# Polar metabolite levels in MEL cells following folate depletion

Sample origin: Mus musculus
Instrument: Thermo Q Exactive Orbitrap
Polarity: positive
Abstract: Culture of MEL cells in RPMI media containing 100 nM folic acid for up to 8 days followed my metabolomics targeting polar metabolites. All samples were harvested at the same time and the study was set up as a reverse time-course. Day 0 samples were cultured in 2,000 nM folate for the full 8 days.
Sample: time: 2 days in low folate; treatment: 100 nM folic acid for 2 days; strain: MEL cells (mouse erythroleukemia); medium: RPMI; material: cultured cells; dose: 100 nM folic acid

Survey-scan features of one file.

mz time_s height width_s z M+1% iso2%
157.013 522 1.5e5 11 - - -
362.101 522 1.4e5 14 - - -
215.066 522 1.2e5 11 - - -
162.040 522 1.0e5 14 - - -
256.102 522 7.8e4 11 - - -
339.139 522 6.5e4 11 - - -
518.151 522 6.3e4 7 - - -
301.074 524 7.7e5 11 - - -
283.049 524 7.7e5 14 - - -
224.093 524 7.0e5 9 - - -
292.102 524 6.0e5 14 1 10 -
337.160 524 4.5e5 15 - - -
181.037 524 3.6e5 11 - - -
552.058 524 3.2e5 9 - - -
111.008 524 2.8e5 14 - - -
389.056 524 2.3e5 10 - - -
344.041 524 2.3e5 11 - - -
289.041 524 2.3e5 12 - - -
79.229 524 2.2e5 14 - - -
147.029 524 2.2e5 9 - - -
660.062 524 1.8e5 9 - - -
380.048 524 1.7e5 10 - - -
345.002 524 1.4e5 14 - - -
341.008 524 1.1e5 10 - - -
490.118 524 1.0e5 7 - - -
339.047 524 9.4e4 9 - - -
79.673 524 8.9e4 9 - - -
344.206 524 8.8e4 17 - - -
341.044 524 8.6e4 7 - - -
309.094 524 8.0e4 14 - - -
312.987 524 7.8e4 10 - - -
313.038 524 7.8e4 9 - - -
163.071 524 7.7e4 9 - - -
310.310 524 7.0e4 11 - - -
269.976 524 6.7e4 7 - - -
337.050 524 6.6e4 5 - - -
413.181 524 6.2e4 7 - - -
287.043 526 7.4e5 14 - - -
343.005 526 1.1e5 14 - - -
332.146 527 7.9e5 10 - - -
707.075 527 7.8e5 14 - - -
162.076 527 7.3e5 14 - - -
122.027 527 7.2e5 18 - - -
85.028 527 6.7e5 11 - - -
127.039 527 6.4e5 9 - - -
163.060 527 6.2e5 9 - - -
721.054 527 5.1e5 14 - - -
144.065 527 3.6e5 11 - - -
97.028 527 3.5e5 7 - - -
307.026 527 3.4e5 9 - - -
386.146 527 3.2e5 10 - - -
414.177 527 2.8e5 9 1 22 -
554.055 527 2.5e5 11 - - -
395.047 527 2.3e5 11 - - -
658.066 527 2.0e5 11 - - -
605.062 527 2.0e5 11 - - -
79.228 527 1.9e5 11 - - -
311.090 527 1.6e5 7 - - -
176.055 527 1.2e5 11 - - -
397.044 527 1.0e5 8 - - -
336.326 527 9.7e4 14 - - -
313.175 527 9.6e4 8 - - -
395.079 527 7.8e4 5 - - -
270.064 527 7.7e4 14 - - -
329.117 527 6.3e4 7 - - -
375.198 528 3.5e5 22 - - -
335.094 528 1.3e5 6 - - -
466.056 528 1.2e5 7 - - -
355.170 528 1.1e5 7 - - -
178.059 529 7.5e5 11 - - -
393.050 529 4.7e5 13 - - -
316.055 529 3.5e5 10 - - -
450.047 529 3.3e5 9 - - -
518.038 529 3.3e5 8 - - -
414.064 529 2.8e5 7 - - -
402.093 529 2.5e5 8 - - -
391.102 529 2.0e5 5 - - -
476.132 529 1.8e5 7 - - -
384.149 529 1.7e5 5 - - -
328.113 529 1.5e5 5 - - -
430.229 529 1.1e5 7 - - -
412.117 530 2.0e5 8 - - -
258.216 531 8.0e5 9 - - -
305.084 531 6.4e5 10 - - -
524.136 531 5.3e5 7 - - -
164.091 531 3.6e5 14 - - -
292.156 531 3.5e5 7 - - -
422.050 531 3.5e5 6 - - -
107.065 531 3.5e5 11 - - -
258.045 531 3.0e5 7 - - -
102.128 531 2.9e5 50 - - -
484.114 531 2.3e5 5 - - -
454.144 531 2.3e5 7 - - -
457.125 531 2.0e5 14 - - -
385.153 532 5.2e5 8 - - -
469.197 532 4.2e5 10 - - -
468.141 532 3.4e5 16 - - -
457.139 532 2.5e5 9 - - -
332.034 532 7.6e4 9 - - -
397.646 533 8.0e5 9 2 56 -
121.069 533 7.5e5 14 - - -
157.074 533 5.3e5 11 - - -
522.202 533 4.5e5 8 - - -
388.079 533 2.4e5 9 - - -
261.167 535 5.9e5 16 - - -
258.063 536 8.1e5 9 - - -
258.072 536 7.8e5 7 - - -
258.152 536 6.7e5 9 - - -
71.073 536 5.3e5 14 - - -
270.110 536 2.9e5 12 - - -
545.181 536 2.2e5 7 - - -
261.175 537 4.4e5 16 - - -
396.157 537 4.1e5 12 - - -
86.096 538 7.4e5 16 - - -
135.096 538 5.9e5 14 - - -
364.079 538 5.8e5 14 - - -
344.073 538 5.5e5 16 - - -
277.084 538 5.4e5 7 - - -
384.065 538 1.5e5 7 - - -
405.209 539 7.1e5 14 - - -
318.077 539 6.5e4 9 - - -
302.063 540 5.4e5 10 - - -
133.063 540 5.4e5 16 - - -
230.042 540 3.1e5 11 - - -
97.028 540 3.1e5 16 - - -
760.583 540 3.0e5 25 - - -
97.991 540 2.6e5 25 - - -
386.168 541 5.0e5 10 - - -
343.153 543 4.9e5 20 - - -
132.024 543 3.2e5 11 - - -
91.052 543 2.0e5 11 - - -
296.057 543 1.8e5 5 - - -
423.731 543 1.4e5 5 - - -
321.106 543 1.4e5 5 - - -
369.126 543 1.2e5 9 - - -
329.004 543 1.2e5 5 - - -
320.114 544 4.6e5 9 - - -
194.077 545 5.0e5 9 - - -
83.060 545 4.8e5 16 - - -
154.047 545 4.0e5 9 - - -
172.133 545 2.7e5 20 - - -
154.044 545 2.6e5 25 - - -
427.389 545 1.9e5 7 - - -
141.139 545 1.8e5 18 - - -
340.153 545 1.6e5 7 - - -
433.331 545 1.5e5 23 - - -
406.212 545 1.3e5 7 - - -
158.081 545 1.3e5 11 - - -
317.192 545 1.2e5 9 - - -
414.064 545 1.1e5 9 - - -
297.092 545 1.0e5 7 - - -
399.144 545 9.7e4 7 - - -
524.136 545 9.6e4 5 - - -
328.186 545 9.0e4 9 - - -
300.201 545 7.6e4 16 - - -
364.702 545 7.0e4 9 - - -
319.118 546 1.0e5 7 - - -
232.042 547 5.6e5 14 - - -
89.107 547 5.0e5 29 - - -
230.096 547 4.4e5 14 - - -
172.116 547 2.9e5 27 - - -
234.076 547 2.6e5 9 - - -
307.026 547 2.4e5 8 - - -
309.129 547 2.4e5 10 - - -
500.178 547 2.1e5 7 - - -
195.123 547 2.0e5 18 - - -
164.091 547 1.7e5 9 - - -
289.114 547 1.6e5 9 - - -
339.263 547 1.3e5 14 - - -
140.126 547 1.2e5 16 - - -
472.239 547 1.1e5 9 - - -
279.118 547 1.1e5 7 - - -
370.196 547 9.6e4 9 - - -
488.358 547 9.5e4 7 - - -
251.980 547 9.1e4 5 - - -
306.030 547 9.0e4 5 - - -
390.115 547 8.3e4 14 - - -
361.135 547 7.8e4 5 - - -
495.076 547 7.3e4 7 - - -
351.069 547 7.3e4 11 - - -
402.160 547 7.1e4 7 - - -
458.167 547 6.9e4 9 - - -
364.135 547 6.5e4 11 - - -
407.177 547 6.2e4 9 - - -
313.176 547 6.2e4 5 - - -
398.110 548 3.0e5 11 - - -
391.101 548 2.4e5 9 - - -
335.094 548 2.2e5 11 - - -
383.116 548 1.6e5 9 - - -
407.075 548 1.4e5 9 - - -
342.073 548 1.3e5 9 - - -
214.032 549 4.4e5 11 - - -
377.203 549 3.7e5 10 1 19 -
370.052 549 3.6e5 11 1 13 -
206.048 549 3.0e5 14 - - -
378.150 549 2.6e5 14 - - -
386.146 549 2.2e5 10 - - -
162.076 549 1.8e5 14 - - -
143.154 549 1.8e5 18 - - -
962.803 549 1.7e5 11 - - -
304.114 549 1.5e5 11 - - -
157.074 549 1.3e5 11 - - -
414.177 549 8.1e4 9 - - -
348.575 549 7.9e4 9 - - -
394.352 549 7.3e4 9 - - -
432.238 549 7.1e4 5 - - -
295.154 549 6.1e4 5 - - -
320.091 550 7.0e5 16 1 14 -
170.058 552 5.5e5 11 - - -
214.091 552 5.2e5 23 - - -
202.180 552 4.2e5 25 - - -
284.079 552 3.4e5 16 - - -
194.118 552 3.2e5 25 - - -
284.196 552 2.6e5 15 - - -
261.108 552 2.4e5 11 - - -
124.024 552 2.1e5 16 - - -
75.100 552 1.9e5 23 - - -
469.070 552 1.8e5 11 1 31 -
186.196 552 1.6e5 11 - - -
190.035 552 1.6e5 27 - - -
399.187 552 1.5e5 11 - - -
258.223 552 1.4e5 5 - - -
168.138 552 1.4e5 16 - - -
426.047 552 1.3e5 11 - - -
170.096 552 1.2e5 11 - - -
431.384 552 1.2e5 15 - - -
350.121 552 1.1e5 16 - - -
301.074 552 1.1e5 9 - - -
310.086 552 1.0e5 7 - - -
341.101 552 8.7e4 11 - - -
473.198 552 7.5e4 7 - - -
313.143 552 7.2e4 20 - - -
267.195 552 6.4e4 5 - - -
388.253 552 6.3e4 7 - - -
428.275 552 6.0e4 11 - - -
515.189 553 1.0e5 7 - - -
384.548 553 6.0e4 11 - - -
147.082 554 6.3e5 9 - - -
123.040 554 4.8e5 25 - - -
189.123 554 3.3e5 11 - - -
694.126 554 3.2e5 14 - - -
225.072 554 3.0e5 23 - - -
253.103 554 2.7e5 8 - - -
158.154 554 2.5e5 23 - - -
358.164 554 1.7e5 11 - - -
143.019 554 1.6e5 11 - - -
470.261 554 1.6e5 14 - - -
975.905 554 1.5e5 16 - - -
304.161 554 1.0e5 11 - - -
444.308 554 9.4e4 7 - - -
295.101 554 8.1e4 11 - - -
465.106 554 6.8e4 7 - - -
330.072 554 6.5e4 11 - - -
375.199 554 6.2e4 7 - - -
347.192 554 6.1e4 11 - - -
515.257 554 5.9e4 7 - - -
136.062 556 6.8e5 18 - - -
374.130 556 5.9e5 13 1 11 -
73.902 556 3.7e5 16 - - -
276.196 556 3.3e5 23 - - -
428.036 556 3.2e5 9 1 6 -
309.048 556 3.0e5 10 - - -
265.112 556 2.9e5 10 - - -
279.159 556 2.0e5 20 - - -
293.145 556 1.8e5 5 - - -
265.139 556 1.7e5 9 - - -
379.072 556 1.7e5 8 - - -
297.084 556 1.6e5 17 1 6 -
420.318 556 1.6e5 36 - - -
124.087 556 1.5e5 18 - - -
208.045 556 1.5e5 18 - - -
327.008 556 1.4e5 7 - - -
436.342 556 1.2e5 20 - - -
286.103 556 1.0e5 7 - - -
387.152 556 8.9e4 16 - - -
384.402 556 8.2e4 7 - - -
313.069 556 7.9e4 7 - - -
256.175 556 7.8e4 11 - - -
482.405 556 7.5e4 7 - - -
356.243 556 7.3e4 7 - - -
409.183 556 7.0e4 20 - - -
304.175 556 6.7e4 7 - - -
462.181 556 6.5e4 20 - - -
352.321 556 6.4e4 7 - - -
254.175 556 6.4e4 7 - - -
416.373 556 6.1e4 7 - - -
442.127 557 1.9e5 11 1 9 -
272.053 557 1.6e5 9 - - -
298.039 558 5.1e5 9 - - -
235.634 558 4.9e5 14 - - -
330.139 558 4.5e5 16 - - -
278.032 558 4.1e5 16 1 3 -
239.139 558 4.0e5 45 - - -
167.154 558 2.9e5 41 - - -
382.115 558 2.7e5 5 - - -
191.066 558 2.1e5 32 - - -
73.900 558 2.0e5 16 - - -
263.002 558 1.9e5 6 - - -
296.043 558 1.9e5 19 - - -
272.172 558 1.8e5 17 - - -
247.093 558 1.5e5 11 - - -
460.269 558 9.7e4 9 - - -
420.332 558 9.4e4 18 - - -
384.150 558 7.5e4 14 - - -
467.055 558 6.3e4 9 - - -
342.166 558 6.2e4 7 - - -
281.062 560 7.8e5 11 1 21 18
397.023 560 8.0e4 7 - - -
147.067 561 5.6e5 14 - - -
385.171 561 4.1e5 8 1 4 -
283.067 561 3.1e5 15 - - -
345.078 561 3.0e5 8 1 8 -
256.013 561 2.8e5 10 - - -
560.078 561 2.8e5 18 - - -
214.986 561 2.7e5 9 - - -
675.104 561 2.6e5 9 - - -
527.567 561 2.6e5 10 - - -
130.043 561 2.6e5 11 - - -
130.089 561 2.6e5 11 - - -
521.110 561 1.9e5 7 - - -
439.551 561 1.9e5 12 - - -
233.113 561 1.8e5 20 - - -
456.166 561 1.7e5 7 - - -
130.041 561 1.7e5 9 - - -
524.058 561 1.5e5 14 - - -
432.562 561 1.3e5 7 - - -
438.378 561 1.0e5 7 - - -
315.127 561 9.9e4 7 - - -
335.063 561 9.5e4 14 - - -
536.165 561 9.5e4 11 - - -
537.166 561 9.1e4 7 - - -
429.136 561 7.6e4 9 - - -
415.212 561 7.2e4 7 - - -
282.040 561 7.0e4 7 - - -
272.138 561 6.5e4 7 - - -
406.115 562 2.6e5 9 - - -
866.607 563 6.2e5 9 - - -
210.061 563 5.3e5 32 - - -
171.076 563 4.4e5 18 - - -
848.133 563 3.8e5 14 - - -
110.027 563 2.0e5 9 - - -
112.039 563 1.6e5 16 - - -
407.122 563 1.5e5 7 - - -
75.031 563 1.4e5 9 - - -
212.212 563 1.3e5 20 - - -
242.064 563 1.2e5 11 - - -
367.150 563 1.1e5 16 - - -
313.070 563 9.5e4 7 - - -
405.117 563 9.0e4 7 - - -
330.996 563 7.4e4 16 - - -
368.082 565 7.5e5 16 1 16 -
147.085 565 6.7e5 14 - - -
276.998 565 5.5e5 18 - - -
344.065 565 4.3e5 9 - - -
147.126 565 4.3e5 7 - - -
131.047 565 4.1e5 18 - - -
389.178 565 3.8e5 8 1 5 -
431.562 565 3.6e5 7 2 26 -
507.126 565 3.3e5 11 1 26 -
365.105 565 2.7e5 13 - - -
390.096 565 1.6e5 11 - - -
528.069 565 1.4e5 7 - - -
318.025 565 1.3e5 11 - - -
254.069 565 1.2e5 7 - - -
368.550 565 1.2e5 5 - - -
345.126 565 1.0e5 9 - - -
532.383 565 9.9e4 7 - - -
390.115 565 9.9e4 7 - - -
295.113 565 9.8e4 7 - - -
276.155 565 9.7e4 7 - - -
344.206 565 9.5e4 7 - - -
85.052 565 9.3e4 14 - - -
506.130 565 9.3e4 9 - - -
519.578 565 9.2e4 11 2 86 -
277.103 565 8.4e4 7 - - -
389.012 565 8.1e4 14 - - -
336.036 565 8.1e4 7 - - -
364.134 565 7.8e4 7 - - -
281.134 565 7.8e4 7 - - -
415.043 565 7.6e4 9 - - -
385.043 565 7.5e4 16 - - -
336.565 566 8.6e4 11 - - -
323.145 568 7.7e5 11 - - -
126.022 568 5.3e5 14 - - -
177.031 568 4.1e5 11 - - -
237.006 568 4.0e5 18 - - -
399.013 568 4.0e5 19 1 19 3
111.008 568 3.5e5 18 - - -
495.101 568 3.5e5 11 - - -
377.028 568 3.2e5 21 - - -
344.053 568 2.6e5 9 - - -
657.137 568 2.5e5 9 - - -
304.114 568 1.7e5 10 - - -
423.110 568 1.4e5 9 - - -
436.341 568 1.0e5 7 - - -
386.092 568 1.0e5 7 - - -
398.016 568 8.5e4 14 - - -
523.571 568 8.2e4 9 2 41 -
256.175 568 8.0e4 7 - - -
377.132 568 6.8e4 7 - - -
